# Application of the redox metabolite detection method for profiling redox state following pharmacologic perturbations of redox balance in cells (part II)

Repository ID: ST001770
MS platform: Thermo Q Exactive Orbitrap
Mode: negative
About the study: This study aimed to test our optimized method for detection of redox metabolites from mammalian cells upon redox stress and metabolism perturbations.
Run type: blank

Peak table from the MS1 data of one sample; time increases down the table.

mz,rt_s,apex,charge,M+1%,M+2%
197.097,1216,1.6e4,-,-,-
221.182,1216,1.5e4,-,-,-
358.888,1216,1.5e4,-,-,-
372.914,1216,1.5e4,-,-,-
169.135,1216,1.4e4,-,-,-
236.174,1216,1.4e4,-,-,-
276.927,1216,1.4e4,-,-,-
298.047,1216,1.4e4,-,-,-
324.888,1216,1.3e4,-,-,-
174.966,1218,1.9e4,-,-,-
137.004,1218,1.7e4,-,-,-
119.050,1218,1.7e4,-,-,-
307.213,1218,1.6e4,-,-,-
139.077,1220,2.2e4,-,-,-
194.906,1220,2.1e4,-,-,-
141.056,1220,2.0e4,-,-,-
125.097,1220,1.9e4,-,-,-
336.906,1220,1.7e4,-,-,-
400.878,1220,1.6e4,-,-,-
236.915,1220,1.5e4,-,-,-
282.252,1220,1.3e4,-,-,-
231.006,1222,2.0e4,-,-,-
167.072,1222,1.3e4,-,-,-
103.040,1224,2.7e4,-,-,-
376.861,1224,2.6e4,-,-,-
191.129,1224,1.8e4,-,-,-
96.960,1224,1.7e4,-,-,-
358.888,1224,1.6e4,-,-,-
239.129,1224,1.4e4,-,-,-
320.916,1226,1.8e4,-,-,-
166.041,1226,1.7e4,-,-,-
338.882,1226,1.5e4,-,-,-
197.155,1226,1.5e4,-,-,-
211.098,1226,1.5e4,-,-,-
214.952,1229,2.5e4,-,-,-
112.040,1229,2.3e4,-,-,-
125.024,1229,1.9e4,-,-,-
72.993,1229,1.7e4,-,-,-
227.129,1231,2.3e4,-,-,-
227.072,1231,1.9e4,-,-,-
152.927,1231,1.9e4,-,-,-
418.867,1231,1.6e4,-,-,-
109.029,1231,1.5e4,-,-,-
298.047,1233,2.0e4,-,-,-
181.087,1233,1.9e4,-,-,-
198.950,1233,1.9e4,-,-,-
207.103,1233,1.7e4,-,-,-
239.129,1233,1.5e4,-,-,-
376.899,1233,1.4e4,-,-,-
288.070,1233,1.4e4,-,-,-
212.951,1235,2.2e4,-,-,-
155.959,1235,1.6e4,-,-,-
187.061,1235,1.6e4,-,-,-
172.958,1235,1.5e4,-,-,-
336.869,1235,1.5e4,-,-,-
235.155,1235,1.5e4,-,-,-
328.888,1235,1.4e4,-,-,-
197.082,1235,1.4e4,-,-,-
173.118,1237,2.8e4,-,-,-
109.041,1237,1.7e4,-,-,-
235.134,1237,1.7e4,-,-,-
278.890,1237,1.6e4,-,-,-
197.166,1237,1.6e4,-,-,-
149.010,1237,1.5e4,-,-,-
100.040,1240,1.8e4,-,-,-
153.056,1240,1.4e4,-,-,-
111.020,1242,1.8e4,-,-,-
236.174,1242,1.5e4,-,-,-
192.103,1242,1.4e4,-,-,-
282.906,1244,2.1e4,-,-,-
198.950,1244,1.8e4,-,-,-
279.233,1244,1.4e4,-,-,-
206.047,1244,1.4e4,-,-,-
232.937,1246,2.3e4,-,-,-
376.861,1246,2.2e4,-,-,-
240.144,1246,1.7e4,-,-,-
236.921,1246,1.5e4,-,-,-
136.950,1248,2.2e4,-,-,-
310.890,1248,1.4e4,-,-,-
118.005,1251,2.3e4,-,-,-
213.150,1251,2.2e4,-,-,-
125.061,1251,1.9e4,-,-,-
212.951,1251,1.7e4,-,-,-
173.046,1251,1.4e4,-,-,-
227.166,1253,1.4e4,-,-,-
236.125,1253,1.4e4,-,-,-
466.988,1255,2.1e4,-,-,-
420.863,1255,1.7e4,-,-,-
227.129,1257,1.8e4,-,-,-
